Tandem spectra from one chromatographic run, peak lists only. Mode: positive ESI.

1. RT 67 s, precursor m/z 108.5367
98.5112 100
86.0050 32
86.9905 28
97.5126 25
87.0591 15
94.2850 14

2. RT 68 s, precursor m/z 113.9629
114.0923 100
113.0570 30

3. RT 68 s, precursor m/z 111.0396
96.0101 100
99.0171 98
109.0418 79
79.0182 78
88.0226 68
87.0109 65
88.0468 22
98.9588 14

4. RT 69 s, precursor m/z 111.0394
88.0244 100
96.0083 75
87.0016 52
88.0431 19
97.9686 19
99.0241 16

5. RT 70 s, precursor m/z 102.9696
99.5309 100
79.0165 83

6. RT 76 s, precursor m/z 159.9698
159.9723 100
141.9588 75
118.0687 56
97.9679 43
141.0914 43
131.9718 43
143.9943 43
88.9314 38
106.9450 35
142.9775 34
97.0676 33
107.9506 28
112.9604 27
141.1720 18
131.9940 8

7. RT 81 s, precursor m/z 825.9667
825.9711 100
248.8927 73
714.0252 59
686.7117 50
271.0750 47
224.9358 43
271.9364 42
318.9149 42
484.4475 39
676.7823 39
377.9090 38
355.9153 37
724.2179 36
294.9956 36
822.0096 33
477.7631 32
582.9666 32
654.9662 31
656.9366 31
419.9257 26
266.8887 25
561.9257 21
617.0739 21
472.9305 19
538.1450 19
560.8329 17
582.9090 16
503.5517 14
824.3024 13
823.4636 12
245.8848 9
490.7906 5

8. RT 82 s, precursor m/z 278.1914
190.0817 100
179.0931 94
201.0450 79
215.0909 79
166.0972 73
178.0783 70
197.8809 67
236.9066 67
210.8928 66
233.1307 66
217.1014 60
168.1351 34
268.7888 18

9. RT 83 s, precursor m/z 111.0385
87.0027 100
111.0374 64
97.0303 47
98.0276 47
109.0190 32
108.1096 28
99.0083 15
94.8979 5

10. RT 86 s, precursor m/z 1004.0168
943.9913 100
133.9861 42
384.8347 41
342.9303 32
810.9670 31
943.9238 31
252.1050 30
878.4366 28
922.1008 28
707.5857 27
632.8272 26
600.9438 25
469.4869 24
877.2999 23
601.9238 23
490.8170 20
896.9691 17
661.7961 15
912.9240 15
944.9919 15
872.6368 11
192.1263 4

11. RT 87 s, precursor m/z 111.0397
91.0283 100
99.0123 96
100.0118 83
109.0356 82
96.0070 66
97.0225 62
97.0088 52

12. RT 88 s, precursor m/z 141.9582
97.1002 100
82.0258 61
111.0417 55
125.0933 52
107.0869 46
97.0637 35

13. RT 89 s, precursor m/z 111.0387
87.0023 100
111.0406 88
91.0359 58
99.0183 54
97.0128 52
79.0024 48
88.0205 47
82.0204 43
108.0147 36
99.0024 29
98.9669 14

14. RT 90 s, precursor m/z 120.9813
84.9591 100
87.9891 56
102.9697 26

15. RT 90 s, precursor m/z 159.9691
159.9675 100
141.9567 51
97.9706 34
143.0917 34
131.9722 32
113.9667 27
141.1011 27
125.9842 25
139.0026 25
130.9682 21
125.9619 20
113.9938 12

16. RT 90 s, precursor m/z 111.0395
87.0025 100
96.0050 44
99.0143 28
88.0226 27

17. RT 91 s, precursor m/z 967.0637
921.9994 100
348.1298 39
923.0140 34
458.9510 28
778.3047 26
257.9561 25
528.8658 24
489.8050 23
563.9637 23
532.8276 22
548.7903 21
846.2036 21
784.8126 21
679.0603 20
790.0060 20
233.0732 20
493.9185 18
677.9832 18
829.1215 17
887.1672 16
729.5620 16
884.5284 15
726.3546 15
525.9303 14
750.9255 14
861.3231 13
933.9226 13
299.9226 9
715.6575 9
822.2383 9
651.0146 8
701.5077 7
922.1559 6
896.0890 6
293.8361 3
303.9330 3

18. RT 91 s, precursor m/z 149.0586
149.0588 100
131.0661 44
131.9748 44
105.0335 29
88.9483 25
113.9599 16

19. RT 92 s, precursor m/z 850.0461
808.0002 100
850.0402 50
232.9153 42
383.9580 38
246.9229 35
681.2739 35
808.0557 34
728.7083 34
227.9183 32
322.9178 28
585.0904 28
342.9342 27
809.0008 27
573.9783 26
703.7734 26
250.0640 25
675.9865 24
747.3669 23
792.1249 22
231.0532 22
808.3599 21
847.9391 21
807.7326 20
723.9776 20
600.6860 19
454.7317 19
448.9258 18
714.6951 18
785.7037 18
411.9351 17
436.9811 17
693.0980 16
810.0168 13
810.8034 13
823.0421 13
299.9157 12

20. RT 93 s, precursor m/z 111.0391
88.0226 100
99.0138 88
96.0069 76
79.0165 42
85.0839 4

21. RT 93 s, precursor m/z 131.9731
113.9615 100
120.0273 40
115.8842 31
113.9768 30
90.9467 20
100.0518 9

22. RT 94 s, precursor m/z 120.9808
99.5287 100
90.5226 43
102.9717 42
108.5318 42
84.9592 28
99.5610 24
100.5891 14

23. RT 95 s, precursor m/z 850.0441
807.9983 100
345.9301 32
317.9326 30
676.0126 30
554.9782 30
223.9948 27
598.0727 26
241.9668 24
359.9380 24
504.1054 24
808.9934 24
675.9713 23
271.9268 22
549.0140 22
624.8369 22
809.0558 22
810.9961 22
812.8767 21
245.9442 21
655.9593 18
523.9491 17
432.5089 15
773.0451 13
780.2971 12
170.2011 4

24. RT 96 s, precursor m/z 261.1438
261.1472 100
130.0507 52
132.0991 49
126.9567 48
207.1309 45
244.1207 44
243.8753 43
84.0455 39
225.0731 37
220.0788 34
245.1405 33
227.1656 29

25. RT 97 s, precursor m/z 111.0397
88.0226 100
87.0029 56
99.0124 52
79.0200 50
96.0108 37
105.0131 37
97.0303 33
100.0256 14

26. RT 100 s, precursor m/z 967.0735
922.0021 100
107.9713 22
891.6197 22
321.2625 19
793.2838 18
922.0643 17
790.0061 17
522.7121 16
523.9719 16
862.5663 16
175.9889 15
221.0827 14
815.9970 14
321.9256 14
678.1386 14
780.1083 14
664.8585 14
564.0063 13
594.8586 13
607.6884 13
924.0103 13
826.7135 13
921.8663 13
273.9203 12
923.0214 12
925.0015 12
802.7518 12
394.7726 12
643.9935 12
832.4220 11
240.0811 11
380.8831 11
769.3298 11
879.1388 10
250.9766 9
366.8234 9

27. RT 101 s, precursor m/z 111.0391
96.0101 100
99.0118 71
87.0044 36
88.0265 34
108.0250 33
74.9751 30
102.0378 26
100.1012 24
101.0242 22
96.9873 10
105.0152 9
79.0183 8

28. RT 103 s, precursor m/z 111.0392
87.0034 100
99.0117 97
88.0251 54
99.0340 44
97.0328 43
79.0178 38
74.9734 35
98.9529 14

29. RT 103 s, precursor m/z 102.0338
79.0165 100
88.0207 46
99.1389 33
90.8898 29

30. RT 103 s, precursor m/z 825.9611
825.9528 100
531.7404 44
263.9126 36
377.8318 32
513.8506 30
480.6572 29
434.9679 28
236.9586 28
266.8791 27
822.0471 26
333.2008 24
471.9326 24
695.9583 22
469.9352 21
798.5439 21
604.7072 20
572.9118 19
245.8942 18
682.8157 18
822.0042 18
760.0556 17
799.7240 17
734.1167 16
379.8012 12
693.9512 11
264.9988 4
295.2313 4
429.7472 4
526.9837 4

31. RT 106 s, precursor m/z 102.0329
88.0226 100
97.0274 51

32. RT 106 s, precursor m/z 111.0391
86.9980 100
102.0348 63
99.0103 58
98.8699 50
99.0400 50

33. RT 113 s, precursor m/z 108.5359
98.5118 100
97.5126 67
87.0035 61
90.5225 57
95.5089 55
98.9193 32
99.2874 22
102.1000 11

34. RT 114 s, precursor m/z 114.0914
114.0920 100
113.0364 22
113.0766 19

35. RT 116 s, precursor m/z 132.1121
113.9633 100
114.0256 47
114.0973 46

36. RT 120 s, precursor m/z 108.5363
98.5121 100
97.5137 51
89.5078 31
107.0190 12
87.5029 10
99.8110 7

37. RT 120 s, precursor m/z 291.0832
123.0427 100
147.0510 93
275.1552 84
228.0712 75
139.0400 64
204.0296 60
188.0686 59
273.1967 57
140.1063 49
179.0718 43
288.8547 32
229.0450 28

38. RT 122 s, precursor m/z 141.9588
111.0420 100
88.0263 89
81.0671 76
84.0473 75
118.9667 67
97.0655 52

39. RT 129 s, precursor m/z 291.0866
139.0388 100
123.0416 76
291.0859 62
250.9429 44
82.0239 37
120.0817 36
218.1983 33
84.0437 32
147.0446 28
248.9022 26
170.0481 26
228.7563 20
265.0765 20
161.0531 17
127.1404 11
77.0410 4

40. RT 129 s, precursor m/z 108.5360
87.0053 100
86.0069 92
96.0133 82
100.1012 30
98.9628 18

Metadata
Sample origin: Homo sapiens
Instrument: maXis
Study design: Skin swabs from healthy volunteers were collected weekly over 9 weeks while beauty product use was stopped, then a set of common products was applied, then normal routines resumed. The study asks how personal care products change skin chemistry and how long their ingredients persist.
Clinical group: healthy
Treatment: personal products resumed
Method: C18 positive ESI, maXis Q-TOF
Material: skin swab, Arm
Time: week 9
Data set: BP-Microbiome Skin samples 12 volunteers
